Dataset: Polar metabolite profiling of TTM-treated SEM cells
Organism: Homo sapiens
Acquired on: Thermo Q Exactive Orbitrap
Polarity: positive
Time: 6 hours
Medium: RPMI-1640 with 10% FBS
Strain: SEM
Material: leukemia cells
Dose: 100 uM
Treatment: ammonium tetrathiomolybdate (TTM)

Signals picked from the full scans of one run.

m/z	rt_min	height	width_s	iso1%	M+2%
76.040	9.50	2.6e6	14	-	-
216.064	9.52	2.3e6	13	8	-
340.029	9.54	1.1e6	16	-	-
206.056	9.58	2.9e6	40	9	-
118.080	9.58	1.2e6	55	-	-
427.108	9.58	1.1e6	10	14	-
184.074	9.60	3.3e8	38	6	1
367.140	9.60	1.5e7	10	11	2
262.051	9.60	1.4e7	39	5	4
399.146	9.60	1.3e7	16	17	4
270.149	9.60	3.7e6	69	-	-
176.104	9.68	1.7e6	16	-	-
118.050	9.69	1.0e6	18	-	-
136.061	9.71	2.3e7	18	5	1
688.137	9.71	4.2e6	17	30	14
159.077	9.71	1.5e6	14	-	-
505.071	9.73	6.4e7	14	21	8
508.075	9.73	6.9e6	14	18	7
134.045	9.73	2.1e6	13	-	-
306.076	9.73	1.3e6	14	-	-
83.061	9.75	1.7e6	105	-	-
176.056	9.75	1.5e6	14	-	-
328.125	9.77	3.8e6	23	12	-
220.082	9.79	3.5e6	28	-	-
178.072	9.79	1.9e6	36	-	-
527.054	9.79	1.8e6	20	-	-
242.127	9.81	2.2e6	39	13	-
200.056	9.81	2.0e6	77	-	-
398.083	9.81	1.4e6	14	11	-
194.067	9.81	1.1e6	31	-	-
125.000	9.83	1.9e6	38	-	-
184.081	9.83	1.5e6	32	-	-
275.088	9.85	1.2e6	15	12	-
428.038	9.87	5.1e6	20	11	-
250.093	9.89	4.5e6	14	10	-
104.107	9.92	2.6e7	7	-	-
184.067	9.96	1.5e6	13	-	-
104.107	9.98	3.6e7	7	6	-
205.083	9.98	3.2e6	16	10	-
204.087	9.98	1.8e6	20	11	18
608.091	10.00	3.6e6	15	-	-
258.111	10.00	1.2e6	5	-	-
185.092	10.00	1.1e6	5	-	-
166.072	10.04	1.6e8	23	6	1
120.066	10.04	6.1e6	27	4	-
773.155	10.04	1.1e6	12	25	-
184.083	10.08	1.2e6	21	-	-
318.083	10.12	1.1e6	18	-	-
131.118	10.27	1.7e6	39	-	-
114.092	10.29	1.6e6	52	8	-
217.083	10.29	1.1e6	13	-	-
254.088	10.31	5.5e6	58	10	-
284.098	10.31	5.0e6	16	12	-
230.067	10.31	4.4e6	57	-	-
293.099	10.31	1.0e6	62	14	-
238.093	10.33	7.6e6	23	8	2
314.109	10.41	5.2e6	21	12	-
263.124	10.42	4.6e6	12	11	-
308.098	10.44	1.6e6	49	-	-
146.981	10.44	1.2e6	454	-	-
144.983	10.50	2.5e6	508	5	-
275.088	10.50	1.2e6	21	-	-
266.088	10.54	3.2e6	53	-	-
128.035	10.54	1.0e6	16	-	-
236.077	10.62	8.9e6	16	9	1
272.077	10.62	2.9e6	14	11	-
224.077	10.66	4.1e6	73	-	-
278.088	10.68	1.8e6	46	11	-
338.109	10.68	1.4e6	36	14	-
508.005	10.70	2.7e7	18	12	3
529.972	10.70	4.3e6	17	25	15
571.001	10.70	2.2e6	18	25	17
335.059	10.85	2.2e6	15	12	-
358.135	10.85	2.1e6	16	15	6
277.056	10.85	1.1e6	14	11	-
206.067	10.87	8.2e6	17	8	-
330.104	10.87	3.2e6	14	12	5
405.011	10.87	2.4e6	15	10	-
584.091	10.87	1.4e6	14	20	-
142.050	10.87	1.0e6	25	-	-
210.061	10.93	3.1e6	13	6	-
368.120	10.95	2.2e6	30	14	-
136.062	10.95	1.6e6	46	-	-
294.083	10.95	1.4e6	28	-	-
342.140	10.95	1.2e6	21	14	-
197.093	10.95	1.2e6	45	-	-
180.051	10.96	1.6e6	14	-	-
191.067	11.06	1.5e6	15	-	-
258.061	11.08	1.2e6	28	12	-
264.072	11.10	1.4e7	13	10	2
360.115	11.22	1.7e6	14	11	-
365.070	11.22	1.3e6	12	14	-
307.067	11.22	1.1e6	14	13	-
169.098	11.24	3.4e6	56	9	-
388.146	11.24	1.6e6	15	15	-
305.099	11.24	1.6e6	13	14	-
251.088	11.24	1.5e6	21	7	-
260.041	11.35	1.1e6	13	9	-
278.088	11.61	1.1e7	13	10	2
123.041	11.64	2.2e6	18	5	16
164.067	11.66	1.5e6	18	10	15
195.026	11.66	1.4e6	15	9	-
502.004	11.74	1.9e6	19	-	-
117.114	11.74	1.2e6	56	-	-
484.978	11.76	2.9e6	19	10	-
215.017	11.90	1.3e6	12	-	-
162.077	11.92	5.1e6	98	7	-
74.097	11.94	7.2e6	12	-	-
180.087	11.94	5.7e6	43	6	-
483.994	12.03	1.7e6	22	-	-
250.056	12.09	1.6e6	14	9	-
199.108	12.11	4.9e6	53	-	-
74.097	12.13	6.2e6	7	-	-
74.097	12.17	7.3e6	13	-	-
74.097	12.31	7.3e6	11	-	-
74.097	12.60	7.5e6	7	-	-
524.000	12.72	1.4e6	22	13	4
74.097	12.96	7.8e6	7	-	-
229.119	12.98	1.5e6	34	12	-
155.082	13.10	2.4e6	52	8	-
74.097	13.21	9.2e6	7	-	-
157.170	13.21	3.4e6	83	10	-
74.097	13.29	9.1e6	20	-	-
322.078	13.59	1.1e7	13	13	2
367.136	13.59	5.6e6	12	14	3
215.103	13.59	2.0e6	40	12	-
304.067	13.59	1.1e6	13	13	-
74.097	13.61	9.2e6	15	-	-
344.060	13.61	7.3e6	13	13	2
360.034	13.61	1.5e6	14	20	6
147.113	13.84	1.4e6	26	7	-
185.093	13.90	1.5e6	37	-	-
155.127	13.92	2.5e6	25	-	-
137.104	13.94	1.3e6	25	-	-
74.097	14.00	9.0e6	23	-	-
74.097	14.16	9.1e6	21	-	-
245.114	14.28	1.9e6	28	11	-
175.120	14.40	7.5e7	26	6	-
185.128	14.49	1.7e7	31	-	-
122.097	14.51	1.2e6	5	-	-
122.097	14.59	1.2e6	212	-	-
74.097	14.73	8.2e6	9	-	-
74.097	14.85	9.6e6	13	-	-
74.097	14.97	6.9e6	6	-	-
74.097	15.19	7.5e6	6	-	-
74.097	15.29	8.4e6	8	-	-
74.097	15.36	7.6e6	7	-	-
74.097	15.64	9.3e6	23	-	-
74.097	15.88	9.8e6	12	-	-
113.071	15.96	1.2e7	80	-	-
74.097	15.96	1.1e7	10	-	-
74.097	16.06	9.6e6	6	-	-
74.097	16.47	9.4e6	5	-	-
74.097	16.69	9.0e6	7	-	-
74.097	16.91	1.0e7	7	-	-
74.097	17.05	9.2e6	7	-	-
74.097	17.27	7.9e6	7	-	-
74.097	17.43	1.2e7	17	5	-
74.097	17.89	9.8e6	5	-	-
74.097	18.05	8.9e6	6	-	-
118.087	18.07	2.1e6	44	-	-
74.097	18.17	1.0e7	32	-	-
128.948	18.44	2.2e6	8	-	-
128.946	18.46	1.1e6	20	-	-
128.958	18.48	2.0e6	24	-	-
275.914	18.50	2.8e6	22	-	-
234.078	18.50	1.2e6	36	16	-
358.893	18.52	3.4e6	21	-	-
168.946	18.54	4.6e7	25	1	-
486.840	18.54	1.6e7	20	5	3
552.812	18.54	1.4e7	20	6	3
296.919	18.54	6.0e6	23	6	-
592.804	18.54	5.4e6	18	7	-
252.929	18.54	5.1e6	24	3	-
654.831	18.54	5.1e6	21	-	-
716.831	18.54	2.8e6	21	14	-
764.740	18.54	1.7e6	18	-	-
128.954	18.56	4.2e8	23	1	1
234.918	18.56	1.3e8	24	-	-
274.911	18.56	1.2e8	22	-	-
340.883	18.56	6.7e7	21	4	2
380.875	18.56	4.3e7	21	4	2
446.847	18.56	2.9e7	20	5	3
318.901	18.56	1.6e7	22	4	2
402.883	18.56	1.3e7	21	6	3
424.865	18.56	1.3e7	20	6	4
208.939	18.56	1.1e7	24	-	-
508.848	18.56	7.1e6	20	10	4
530.830	18.56	6.7e6	18	7	3
486.866	18.56	6.6e6	22	6	4
592.830	18.56	5.9e6	17	8	3
570.849	18.56	5.9e6	21	-	-
614.812	18.56	5.7e6	17	8	4
636.794	18.56	5.4e6	18	-	-
464.884	18.56	5.1e6	21	7	-
676.812	18.56	4.8e6	18	10	5
658.776	18.56	4.7e6	17	10	5
698.794	18.56	4.4e6	18	11	6
420.868	18.56	3.5e6	18	5	-
720.777	18.56	2.8e6	17	10	5
782.777	18.56	2.7e6	15	15	-
822.796	18.56	2.3e6	18	-	-
354.896	18.56	2.3e6	21	-	-
760.795	18.56	1.9e6	18	15	-
742.759	18.56	1.7e6	15	-	-
826.742	18.56	1.3e6	17	-	-
780.804	18.56	1.0e6	18	-	-
707.813	18.56	1.0e6	11	14	-
314.903	18.58	6.5e6	21	3	-
738.814	18.58	2.7e6	18	15	6
804.760	18.58	2.0e6	18	12	-
212.936	18.58	2.0e6	21	-	-
906.779	18.58	2.0e6	17	17	-
698.768	18.58	1.4e6	17	-	-
844.777	18.58	1.3e6	18	-	-
928.761	18.58	1.3e6	18	14	-
696.822	18.58	1.1e6	15	-	-
749.804	18.58	1.0e6	18	-	-
884.797	18.60	1.3e6	20	-	-
548.867	18.62	3.4e6	18	9	6
235.922	18.62	3.0e6	23	-	-
236.922	18.62	1.7e6	24	-	-
632.849	18.64	3.5e6	20	-	-
128.949	18.64	3.1e6	20	-	-
526.885	18.64	2.9e6	22	-	-
380.901	18.64	2.8e6	22	-	-
800.814	18.64	2.0e6	18	-	-
276.915	18.64	1.7e6	22	-	-
694.849	18.64	1.1e6	20	-	-
128.950	18.75	1.9e6	9	-	-
74.097	18.89	7.4e6	24	-	-
462.822	18.92	1.3e6	12	-	-
396.849	18.96	1.9e6	15	5	8
356.857	18.98	2.8e6	16	5	7
250.052	18.98	1.2e6	48	9	-
250.892	19.00	8.1e6	20	3	7
290.885	19.00	6.1e6	19	3	7
184.921	19.00	3.9e6	23	1	7
412.824	19.02	1.1e6	32	-	-
94.930	19.04	1.5e6	7	-	-
144.928	19.06	4.2e7	23	1	8
74.097	19.10	8.9e6	15	-	-
78.956	19.10	3.7e6	23	-	-
372.831	19.10	1.6e6	26	5	-
266.866	19.12	5.4e6	20	2	14
306.859	19.12	3.3e6	21	-	-
200.895	19.12	2.6e6	19	-	-
322.833	19.12	1.6e6	20	3	23
160.902	19.14	2.1e7	19	1	15
94.930	19.14	2.4e6	16	-	-
282.840	19.14	2.2e6	18	3	22
176.876	19.16	3.9e6	18	1	23
74.097	19.26	9.3e6	12	-	-
146.166	19.51	1.4e6	120	-	-
171.113	19.51	1.3e6	81	8	7
74.097	19.53	9.1e6	12	-	-
160.902	19.61	3.2e6	7	-	-
74.097	19.65	8.5e6	5	-	-
74.097	19.74	8.9e6	8	-	-
128.954	19.78	2.9e6	15	-	-
212.096	19.96	6.2e6	69	8	4
